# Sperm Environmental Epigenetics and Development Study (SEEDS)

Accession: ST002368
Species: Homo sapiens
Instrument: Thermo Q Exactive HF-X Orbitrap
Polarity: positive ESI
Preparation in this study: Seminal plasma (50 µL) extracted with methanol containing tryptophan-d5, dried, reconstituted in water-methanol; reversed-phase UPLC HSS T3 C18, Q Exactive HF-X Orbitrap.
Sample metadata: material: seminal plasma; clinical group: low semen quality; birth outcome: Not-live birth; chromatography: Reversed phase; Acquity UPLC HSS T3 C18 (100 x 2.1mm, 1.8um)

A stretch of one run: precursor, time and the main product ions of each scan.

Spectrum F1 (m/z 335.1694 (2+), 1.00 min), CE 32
# peak_mz	Intensity
70.0651	4
72.0808	23
84.0448	6
84.0807	3
102.0552	7
110.0714	71
111.0742	3
112.0869	3
115.0862	2
129.1023	3
142.0979	3
156.0770	38
167.0929	2
185.1039	3
195.0856	2
221.1029	2
231.0957	2
239.1507	15
241.1301	4
249.0986	3
256.1764	6
267.1092	4
269.1248	2
312.1690	12
312.6701	3
314.1496	3
326.1636	5
326.6574	4
335.1705	100
357.2244	5
385.2206	6
486.2677	9
487.2683	2
514.2595	9
515.2621	2
532.2718	3

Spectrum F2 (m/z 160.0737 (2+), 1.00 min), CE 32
# peak_mz	Intensity
60.0810	5
69.0333	3
82.0525	9
84.9598	5
91.0541	18
95.0605	6
97.0286	4
101.0596	12
103.0544	5
107.0486	9
107.5522	22
108.0543	3
110.0714	100
111.0741	3
113.0232	9
114.0550	3
114.0917	6
118.0654	4
119.0495	25
120.0562	7
120.5605	3
121.0639	8
130.5552	78
131.0572	9
132.9576	8
133.0523	5
136.0516	3
136.0756	47
137.0793	3
145.9984	4
147.0440	35
151.5611	8
156.0767	49
156.1036	3
160.0770	12
182.0553	4

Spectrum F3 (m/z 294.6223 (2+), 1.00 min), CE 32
# peak_mz	Intensity
70.0289	9
70.0651	24
72.0809	100
84.0445	11
84.0811	14
87.0551	11
88.0393	55
98.0236	47
99.0556	8
112.0869	28
116.0706	9
129.1019	48
140.0344	58
141.0666	17
143.1180	19
150.0200	16
153.5637	9
157.0624	18
158.0940	13
171.1141	9
175.1191	44
185.0557	9
186.1253	15
202.0773	9
221.5876	9
233.5876	9
242.5911	21
255.1087	11
259.0384	10
272.1147	11
290.1458	21
370.1352	30
404.1904	14
419.2270	13
484.1826	15
490.2611	27

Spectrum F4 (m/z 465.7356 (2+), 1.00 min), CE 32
# peak_mz	Intensity
84.0444	22
84.0808	14
101.0710	22
110.0965	7
129.0700	3
129.1023	26
130.0500	17
143.0816	10
147.0765	22
153.0667	3
171.0765	8
186.1236	6
188.1033	6
195.1138	4
205.0973	5
212.1035	3
222.1239	3
240.1393	4
241.0811	5
244.0786	6
257.1221	8
258.1081	6
299.1337	5
345.1889	8
362.1956	3
370.7058	3
400.2237	3
428.7353	7
434.7352	4
435.2283	10
443.7407	100
444.2415	35
460.2516	6
465.7355	30
588.3459	4
612.3483	3

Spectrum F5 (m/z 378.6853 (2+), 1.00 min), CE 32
# peak_mz	Intensity
56.0497	1
74.0600	16
84.0444	16
99.0951	1
101.0706	8
102.0549	12
110.0714	2
130.0495	9
140.0705	26
141.0676	3
148.0609	18
158.0808	4
159.0765	5
167.0812	3
168.0651	18
170.0442	5
185.0919	12
203.1026	94
204.1048	6
213.0856	4
231.0976	100
231.1396	2
232.1010	9
241.0834	8
259.0918	17
260.0993	2
277.1004	4
299.0872	4
360.1418	2
378.6856	2

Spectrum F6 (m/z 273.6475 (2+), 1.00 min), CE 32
# peak_mz	Intensity
60.0447	2
72.0808	27
83.0603	3
84.0445	15
84.0808	9
85.0282	1
101.0711	4
102.0550	2
113.0708	2
121.0286	6
129.0665	1
129.1024	100
130.0500	5
130.1056	5
141.0662	2
151.0393	2
157.0620	2
157.0975	9
158.0935	2
167.0338	5
169.0465	1
175.1188	3
179.0332	2
196.0585	1
197.0443	3
222.1238	3
223.1060	1
224.5774	2
239.1504	12
240.1342	12
255.0466	2
262.1397	3
372.1878	10
373.1729	13
374.1730	2
390.1983	5

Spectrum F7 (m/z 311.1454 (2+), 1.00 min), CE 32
# peak_mz	Intensity
60.0447	31
70.0656	12
74.0601	15
84.0445	100
84.0811	6
85.0286	12
102.0551	83
110.0714	16
112.0877	7
115.0876	9
116.0713	8
130.0500	90
148.0605	83
148.0865	6
185.0936	11
203.1025	12
209.1028	17
223.6230	7
227.1140	78
228.1182	6
231.0991	12
237.6203	8
241.0828	27
244.1407	43
259.0933	9
281.0798	6
284.1320	6
293.1357	6
301.1613	7
311.1426	9
317.1942	13
327.1761	13
345.1894	17
446.2342	27
474.2304	50
475.2280	11

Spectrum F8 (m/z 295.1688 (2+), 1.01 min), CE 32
# peak_mz	Intensity
70.0290	14
70.0653	44
72.0809	74
84.0445	18
84.0808	14
87.0553	20
88.0394	94
98.0238	77
99.0553	15
110.0713	11
112.0871	54
115.0870	11
124.0398	14
129.1013	34
140.0343	100
141.0652	37
143.1183	14
150.0195	23
157.0614	22
158.0926	13
175.1191	78
185.0565	13
195.0415	15
202.0753	13
207.5918	13
233.5883	12
242.5925	39
255.1077	20
259.0380	12
272.1105	20
290.1449	32
370.1362	50
387.1636	11
404.1905	20
484.1796	22
490.2612	12

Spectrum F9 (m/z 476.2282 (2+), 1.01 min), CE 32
# peak_mz	Intensity
70.0653	6
74.0598	1
84.0447	3
101.0707	1
102.0552	6
112.0869	5
115.0865	2
116.0707	2
119.0472	1
119.0648	1
129.0659	4
147.0767	8
157.0607	3
158.0935	1
161.0928	1
166.1139	3
171.0759	2
175.0721	4
175.1190	9
230.6353	2
244.0928	1
314.1979	1
331.2207	2
371.6755	1
389.1982	2
432.7142	1
433.2119	1
443.2387	1
461.2271	1
467.2206	3
467.7261	2
476.2286	100
572.2764	1
673.3334	1
760.3586	1
795.3482	1

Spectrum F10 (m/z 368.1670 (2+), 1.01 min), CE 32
# peak_mz	Intensity
60.0447	100
70.0653	20
84.0443	37
84.0810	39
85.0286	15
87.0551	11
102.0553	21
110.0717	65
112.0881	15
115.0504	40
116.0708	11
126.0550	15
129.1014	16
138.0544	28
157.0610	36
158.0925	16
168.0665	14
174.0879	13
175.1190	50
185.0561	25
202.0818	51
204.0873	34
269.1248	11
293.1356	15
304.1615	58
315.6480	15
316.1404	25
350.6495	32
359.1628	32
359.6567	44
361.5112	33
361.8456	22
415.1920	11
433.2004	25
470.2440	14
534.2530	49

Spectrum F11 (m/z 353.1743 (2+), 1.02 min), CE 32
# peak_mz	Intensity
56.0499	18
74.0601	91
84.0445	50
84.0810	27
88.0395	11
101.0714	14
102.0552	21
110.0721	21
124.0385	7
129.1023	100
130.0498	19
140.0711	31
141.0669	10
147.0781	20
159.0768	24
168.0651	21
185.0922	19
187.0712	6
203.1031	81
213.0874	7
218.1131	17
231.0967	37
240.1351	34
258.1453	9
311.1717	10
313.6431	9
321.6516	7
329.1799	18
346.2128	11
436.1860	12
440.2166	12
457.2408	11
458.2249	8
475.2520	54
476.2506	9
604.2911	9

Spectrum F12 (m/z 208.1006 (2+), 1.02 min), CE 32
# peak_mz	Intensity
52.0118	15
52.0181	8
70.0654	8
84.0445	100
116.0710	9
162.0553	17
175.1195	18
180.0655	40
286.1509	28
304.1614	10

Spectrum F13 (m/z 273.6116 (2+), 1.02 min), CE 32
# peak_mz	Intensity
55.0545	1
60.0447	1
72.0808	26
83.0604	3
84.0445	9
84.0808	9
101.0713	2
102.0553	2
113.0708	1
121.0285	2
128.0838	1
129.0665	1
129.1023	100
130.0503	3
130.1060	5
134.0447	1
139.0868	1
141.0665	2
157.0624	1
157.0970	10
167.0336	2
175.1193	1
197.0438	2
222.1244	3
223.1105	1
239.1502	11
240.1342	13
241.1353	1
245.1338	1
255.0472	1
257.1613	1
262.1398	3
372.1882	10
373.1729	13
374.1760	2
390.1983	5

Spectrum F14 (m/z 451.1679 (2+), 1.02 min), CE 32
# peak_mz	Intensity
70.0291	6
84.0445	24
84.0807	11
87.0554	8
88.0393	30
99.0552	10
101.0712	6
106.0499	26
110.0715	64
114.0543	5
129.1024	17
130.0502	10
136.0873	9
141.0653	15
147.0764	6
156.0773	9
159.0765	100
187.0719	36
199.0707	6
217.0835	8
226.0827	8
248.1609	7
253.0932	20
284.0896	7
301.1136	7
319.1261	7
349.1264	8
397.1460	9
428.2376	16
428.7390	29
429.2378	9
442.6572	7
451.1744	11
482.1658	7
698.2320	8
715.2568	13

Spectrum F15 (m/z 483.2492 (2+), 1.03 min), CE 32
# peak_mz	Intensity
70.0654	3
84.0446	8
84.0812	7
101.0714	6
110.0716	32
112.0879	3
126.0562	2
129.1021	12
133.0612	4
138.0558	3
141.0667	3
156.0777	4
159.0765	12
197.1039	3
204.0895	2
218.1523	3
220.1184	2
221.1054	4
227.0686	3
242.1147	3
249.1011	3
270.1096	6
274.0973	3
403.7263	2
404.2142	5
417.2283	3
420.8540	3
425.7358	5
431.2746	8
438.7274	6
439.2060	4
447.7248	2
474.2397	4
474.7443	4
483.2517	100
568.3355	8

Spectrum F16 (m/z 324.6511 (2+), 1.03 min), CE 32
# peak_mz	Intensity
70.0656	14
72.0809	100
74.0606	11
84.0445	34
84.0814	13
87.0553	51
88.0395	20
102.0545	17
112.0876	11
116.0713	12
129.1023	46
143.0815	16
158.0930	15
171.0775	12
175.1192	46
186.1251	11
188.1029	16
201.1244	21
213.0879	15
216.0982	10
234.1106	13
268.6114	12
272.6212	20
285.6127	15
286.1478	11
293.1349	44
304.1609	61
307.6236	18
315.6475	29
316.1400	29
415.1903	18
419.2247	20
433.2047	33
534.2528	11
544.2399	12
548.2612	14

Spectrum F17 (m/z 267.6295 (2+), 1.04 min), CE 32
# peak_mz	Intensity
56.0498	27
60.0558	7
70.0656	16
74.0601	100
84.0444	68
101.0706	7
102.0550	17
110.0709	13
112.0867	9
115.0862	8
116.0695	17
130.0503	7
140.0706	17
154.0618	7
156.0767	8
158.0924	18
168.0659	13
172.0610	6
175.1189	62
185.0919	16
203.1027	39
208.1008	7
213.0860	10
221.1034	11
228.0968	15
231.0961	15
249.0994	14
250.0929	7
251.0636	7
267.6294	12
286.1529	9
304.1612	88
305.1647	10
415.1982	15
433.2042	64
434.2039	10

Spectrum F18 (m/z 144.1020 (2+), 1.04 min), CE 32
# peak_mz	Intensity
53.0389	7
55.0184	6
55.0542	7
56.0499	7
56.9426	10
69.0335	18
70.0652	18
70.9579	8
71.0495	24
72.0439	8
72.0813	5
72.9373	12
81.0335	13
83.0127	9
83.0487	8
84.0445	28
85.0285	9
86.0961	8
96.0442	9
97.0282	9
98.0232	8
98.0602	51
98.0966	59
99.0440	100
100.9680	11
101.0235	9
102.0553	5
109.0285	14
116.0709	10
116.9636	11
118.9433	6
126.0552	23
127.0393	24
129.0779	5
144.1024	77
175.1202	10

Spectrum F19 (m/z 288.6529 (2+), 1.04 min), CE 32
# peak_mz	Intensity
60.0447	30
72.0808	19
84.0444	84
84.0808	85
101.0709	15
101.1075	9
102.0551	26
129.1024	27
130.0500	100
131.0526	6
147.0768	27
149.5926	6
153.1026	13
158.1045	4
171.1130	11
175.1177	9
187.1081	6
199.0716	26
206.6141	6
209.0940	7
217.0824	12
226.1185	14
227.1025	13
234.1087	7
244.1291	20
262.6216	11
271.1344	10
313.1505	9
325.1867	9
331.1607	10
343.1974	25
344.2015	4
412.2191	22
429.2405	5
430.2293	14
447.2567	7

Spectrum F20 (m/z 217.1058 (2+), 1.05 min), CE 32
# peak_mz	Intensity
60.0447	6
60.0558	2
70.0654	4
84.0444	100
84.0813	2
85.0481	3
88.0393	2
102.0550	7
106.0500	49
107.0492	2
112.0879	3
115.0866	2
116.0354	2
116.0708	8
126.0555	4
143.5785	4
144.9589	2
144.9994	4
154.0613	3
158.0929	3
167.0822	3
171.0124	4
171.0764	4
175.1190	20
195.0789	3
199.0279	2
199.1012	11
199.5981	4
208.1024	3
213.0895	2
227.1035	2
252.1005	2
269.1281	3
286.1509	37
287.1529	4
304.1620	16

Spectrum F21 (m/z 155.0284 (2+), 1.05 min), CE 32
# peak_mz	Intensity
55.0182	36
56.9650	19
64.9969	16
68.7338	3
74.0020	61
83.0072	100
83.5084	4
84.0447	4
87.0098	7
89.0072	6
91.0390	3
92.0124	22
95.0602	4
96.0148	22
100.9912	47
101.0075	15
109.0402	4
110.0126	62
110.0704	4
110.9757	47
119.0179	63
119.5201	5
128.0226	5
128.9860	99
129.0079	4
134.8154	3
137.0245	4
146.9967	66
147.0213	6
165.0064	25
173.0124	18
191.0236	6
201.0072	76
202.0093	5
219.0182	12

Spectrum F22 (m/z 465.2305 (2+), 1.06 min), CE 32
# peak_mz	Intensity
74.0601	2
84.0444	26
98.0601	6
102.0550	33
116.0706	26
126.0547	2
130.0500	20
140.0691	2
143.0815	19
145.0606	2
148.0605	17
161.0921	21
167.0817	2
168.0656	2
171.0764	61
185.0924	2
189.0870	24
195.0765	4
201.0868	4
203.1026	8
213.0869	12
223.0715	2
231.0975	8
241.0818	35
244.0793	7
259.0923	100
259.1393	2
262.1511	5
272.1240	5
277.1028	41
300.1188	40
318.1294	15
345.1877	12
378.1506	4
429.1616	3
447.1712	15

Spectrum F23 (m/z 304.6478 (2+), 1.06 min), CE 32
# peak_mz	Intensity
56.0497	12
60.0446	10
60.0557	10
70.0652	31
74.0601	59
84.0445	38
84.0809	34
86.0964	8
102.0550	17
106.0499	18
110.0718	16
112.0871	9
115.0867	9
116.0708	23
129.1023	100
140.0694	14
154.0606	8
158.0932	15
168.0660	8
175.1192	77
185.0920	12
195.0860	6
203.1030	44
216.1343	28
227.1045	13
231.0964	14
245.1180	8
269.1225	14
286.1521	12
287.1354	27
291.1645	7
295.6423	15
304.6475	14
378.1995	36
489.2264	8
507.2411	9

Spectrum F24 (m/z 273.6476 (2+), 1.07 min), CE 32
# peak_mz	Intensity
72.0809	28
83.0610	6
84.0448	6
84.0809	9
101.0711	3
110.0715	22
121.0280	8
129.1023	100
130.1057	6
136.0757	2
138.0673	2
139.0866	2
146.0603	4
151.0392	2
154.0500	2
157.0978	9
167.0343	5
175.1184	3
179.0355	3
196.0598	3
197.0446	4
214.0743	2
215.6497	2
222.1220	3
228.1129	11
239.1496	13
240.1331	10
245.1354	2
255.0484	3
262.1394	3
292.8488	2
372.1864	10
373.1728	15
374.1830	2
390.1966	4
513.6884	2

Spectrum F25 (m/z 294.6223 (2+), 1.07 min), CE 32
# peak_mz	Intensity
70.0654	70
72.0811	100
73.0287	17
84.0445	48
84.0809	37
87.0558	19
88.0396	81
98.0233	78
102.0543	15
110.0710	53
112.0871	64
115.0370	16
116.0696	17
129.1022	76
140.0339	96
141.0664	36
150.0184	22
157.0607	34
171.1141	17
175.1194	78
186.1223	15
202.0748	18
205.0295	24
211.0723	22
214.0177	36
222.9916	19
233.5914	20
242.5950	40
259.0377	63
272.1125	20
290.1488	27
370.1380	41
404.1952	18
419.2285	22
484.1792	31
490.2593	27

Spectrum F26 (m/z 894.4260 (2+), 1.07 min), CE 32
# peak_mz	Intensity
129.1024	7
167.0928	3
179.0928	1
187.1443	7
195.0875	6
216.0979	1
225.0981	5
226.1243	1
261.1570	3
266.1619	2
288.1454	1
290.1605	3
314.1388	2
334.1874	3
352.1989	8
372.1872	3
390.1974	2
468.1845	2
518.2921	3
682.3151	3
712.3739	3
778.3582	2
778.8459	2
787.3615	5
787.8574	3
821.8699	1
830.3765	2
830.8801	2
849.4336	2
885.4098	6
885.9088	7
886.4020	4
894.4153	100
1106.5366	1
1436.6229	2
1437.6198	1

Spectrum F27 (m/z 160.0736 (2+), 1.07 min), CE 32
# peak_mz	Intensity
56.9651	6
69.0340	7
72.9372	16
82.0526	8
84.0447	6
84.9605	10
87.0445	7
90.9482	6
91.0545	16
95.0609	7
97.0288	10
99.0081	6
101.0604	12
107.0501	8
107.5526	26
110.0714	100
110.9760	6
113.0237	23
114.0544	13
114.0917	18
116.9630	23
118.0658	8
119.0497	22
120.0566	8
121.0652	12
128.9859	7
130.5554	92
131.0565	11
132.0205	17
133.0168	7
134.9747	7
136.0758	49
142.0869	12
147.0439	35
151.5609	13
156.0768	50

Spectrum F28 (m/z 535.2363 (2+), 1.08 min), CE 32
# peak_mz	Intensity
84.0810	6
110.0715	33
113.0710	9
115.0864	3
129.1023	5
141.0663	3
147.1126	3
158.0923	2
175.1192	7
228.0990	3
253.0935	5
304.1632	3
305.1657	2
321.6535	3
385.6993	12
386.1963	3
390.2071	6
398.7055	4
439.1963	3
440.1879	2
440.6885	3
443.2081	2
449.1966	7
474.2131	3
483.2079	3
491.7234	8
492.2215	3
504.2366	9
504.7322	11
505.2325	8
513.2422	100
513.7418	43
517.2111	3
518.3145	6
633.3315	7
770.3962	3

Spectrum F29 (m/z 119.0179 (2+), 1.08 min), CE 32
# peak_mz	Intensity
55.0183	11
56.0497	16
56.0577	7
56.9427	19
56.9650	10
60.0450	2
60.0767	3
61.0288	3
72.0810	30
72.9373	21
73.0288	12
73.0844	100
74.0018	7
74.0601	34
74.9530	14
83.0069	30
84.0445	3
87.3673	2
88.9320	5
90.9478	17
91.0541	8
92.0126	16
96.0149	2
100.9316	3
100.9914	11
101.0228	3
101.1161	16
102.0552	9
102.9470	4
104.9635	3
110.9755	32
128.9861	30
136.9536	4
146.9967	12
155.0031	3
165.0072	11

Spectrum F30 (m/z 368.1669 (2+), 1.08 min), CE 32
# peak_mz	Intensity
60.0446	100
70.0654	17
84.0443	23
87.0555	11
102.0553	15
112.0870	16
115.0503	46
116.0710	13
138.0561	16
157.0614	41
158.0925	16
167.0463	13
174.0888	10
175.1192	61
185.0560	32
202.0821	55
204.0882	15
213.0868	13
231.0980	9
258.6269	14
269.1268	11
293.1348	11
304.1616	70
315.6467	17
316.1396	31
341.6472	13
350.6495	39
351.1487	10
359.1599	30
359.6571	41
360.1553	12
415.1921	12
433.2072	24
534.2506	65
535.2532	11
631.2724	10

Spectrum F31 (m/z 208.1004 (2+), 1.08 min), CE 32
# peak_mz	Intensity
52.0116	7
52.0179	5
70.0656	6
84.0444	100
102.0548	5
110.0718	4
116.0705	8
117.9330	6
118.9428	4
135.9455	6
143.5788	4
143.9492	9
144.9586	28
161.9610	42
162.0553	11
162.9679	14
175.1194	18
179.9722	9
180.0656	18
189.9570	6
190.9630	7
199.0945	4
286.1511	30
287.1461	4
304.1629	11

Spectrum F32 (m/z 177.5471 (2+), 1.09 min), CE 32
# peak_mz	Intensity
55.0181	2
58.9953	4
69.0335	2
71.0129	3
72.9373	4
73.0285	7
85.0109	4
86.9902	5
89.9399	8
90.9482	5
97.0285	4
100.9684	2
102.9477	3
104.9635	3
105.0007	2
107.9506	3
113.0083	7
115.0393	2
115.9552	5
116.9638	5
118.9425	2
130.9814	3
131.0189	14
132.0213	2
133.9663	8
136.0619	100
137.0647	5
144.9582	2
147.5362	3
148.9895	2
151.9768	9
159.0143	7
159.9451	3
162.0768	2
163.0181	2
164.0567	3

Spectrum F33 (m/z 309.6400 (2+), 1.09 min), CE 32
# peak_mz	Intensity
84.0445	100
84.0810	53
85.0285	14
100.9912	26
102.0551	16
108.0446	9
110.0731	18
128.9861	37
129.1022	53
130.0503	51
130.0845	16
146.9964	31
147.0773	15
154.0493	16
165.0064	24
173.0128	33
177.1017	10
179.1168	14
191.0231	70
196.0612	16
199.0704	10
205.0972	19
209.0329	9
219.0177	52
225.1248	9
237.0285	88
248.1384	9
274.1009	12
277.6332	11
283.1173	9
291.1614	20
291.6291	11
292.1005	18
321.1564	10
349.1479	11
429.2092	9

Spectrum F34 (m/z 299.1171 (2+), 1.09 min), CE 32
# peak_mz	Intensity
60.0448	5
73.0467	6
84.0444	39
84.0811	7
88.0395	12
96.0447	6
110.0718	60
124.0392	11
129.0669	6
130.0491	6
136.0394	15
140.0343	13
142.0488	5
152.0340	15
156.0772	25
158.0434	6
176.0807	5
182.0442	10
215.5719	9
221.1028	13
229.1487	7
229.5704	12
246.5950	6
249.0972	13
253.0818	20
265.0207	16
267.0086	9
267.1088	17
278.4846	14
278.8165	9
281.0502	100
283.0359	43
285.0254	16
290.6018	5
301.0596	99
395.1640	6

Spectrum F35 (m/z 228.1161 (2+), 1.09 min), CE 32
# peak_mz	Intensity
56.0498	12
58.0654	6
74.0601	54
83.0604	26
84.0445	5
84.0809	22
95.0604	25
96.0445	6
102.0550	11
110.0714	19
112.0509	6
120.0659	8
129.1024	10
136.0872	45
140.0705	12
146.0601	22
155.1183	5
155.5983	6
164.0748	36
165.5995	5
173.1287	5
174.6052	8
175.1227	6
182.0813	8
183.1188	8
188.6028	18
197.1156	6
197.6095	6
206.1215	18
210.0760	100
211.0851	6
230.0004	7
247.1557	9
275.1483	7
292.1764	10
310.1875	16

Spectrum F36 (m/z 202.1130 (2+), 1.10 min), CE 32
# peak_mz	Intensity
56.0499	15
60.0447	7
72.0807	7
72.9370	6
74.0604	17
84.0446	46
84.0808	26
85.0286	7
90.9473	7
101.0710	16
102.0552	17
112.0392	8
112.0756	8
116.0342	12
129.1027	17
130.0495	10
130.0863	7
130.9813	9
140.0710	53
142.0498	11
142.0869	6
147.9816	8
155.9619	10
156.0024	6
156.0657	11
156.1029	13
156.9985	16
158.0455	54
158.0787	7
165.9922	11
168.0656	11
173.9728	100
184.0983	10
185.0934	12
219.9686	6
258.1440	10

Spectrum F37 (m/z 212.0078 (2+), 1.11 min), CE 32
# peak_mz	Intensity
59.0496	6
80.0021	8
83.9867	6
89.0074	6
92.9917	15
101.9970	22
111.0021	11
115.9944	10
122.0128	12
125.0005	36
131.0186	7
134.0049	44
135.0020	41
135.9916	6
136.9999	8
140.9858	19
144.0076	39
146.0040	7
147.9918	58
149.9897	16
156.9972	77
157.4995	7
158.9953	28
166.0026	9
166.9656	10
167.0098	6
168.0005	11
170.9940	9
179.9999	100
180.5012	10
181.9981	10
184.9752	6
189.0051	14
195.0770	10
230.9810	6
248.9920	15

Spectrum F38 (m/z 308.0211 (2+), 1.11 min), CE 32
# peak_mz	Intensity
98.9756	2
101.9969	4
115.9942	5
122.0127	3
125.0006	10
129.0183	15
134.0049	8
135.0022	13
136.9997	3
139.0027	9
140.9856	5
143.0014	3
144.0073	16
147.0288	6
147.9919	17
149.9892	5
156.9942	17
158.9951	7
166.0029	3
167.0099	12
167.9998	3
168.9810	3
170.9948	3
175.0236	7
179.9998	76
180.5017	7
181.9974	16
186.9915	6
189.0050	58
189.5067	5
191.0030	5
203.0015	5
212.0078	100
212.5092	10
230.9810	5
248.9920	8

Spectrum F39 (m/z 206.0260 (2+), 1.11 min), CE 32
# peak_mz	Intensity
56.0499	7
62.5590	7
74.0601	35
84.0446	13
84.0812	14
85.0286	12
95.0608	11
101.9966	9
110.0719	10
111.0022	9
116.0123	17
119.0181	9
126.0556	27
127.0412	8
128.0603	26
129.0026	54
134.0051	9
136.0877	30
137.1823	7
138.0079	100
138.0559	27
139.0608	8
140.0063	12
140.0611	25
144.0648	10
146.0706	18
147.0136	18
147.6523	7
148.2977	7
161.0107	10
164.0824	17
174.6089	8
183.1178	8
188.0849	9
188.6043	14
310.1841	9

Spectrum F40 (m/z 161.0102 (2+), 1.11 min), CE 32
# peak_mz	Intensity
57.0339	7
68.9974	15
69.0339	11
71.0120	4
73.0286	6
74.0022	4
83.0076	12
83.9863	4
85.0286	4
87.5466	4
89.0077	5
97.0282	23
99.0077	17
100.1130	4
101.0235	100
101.9972	14
110.9754	5
111.0068	18
113.0237	51
115.0063	5
115.0396	12
116.0715	4
117.0015	5
119.0339	22
124.9927	4
125.0238	12
128.9846	4
129.0193	23
131.0566	5
138.0090	8
143.0338	58
146.9983	7
165.0100	5
239.2576	3
287.5717	4
318.3968	4
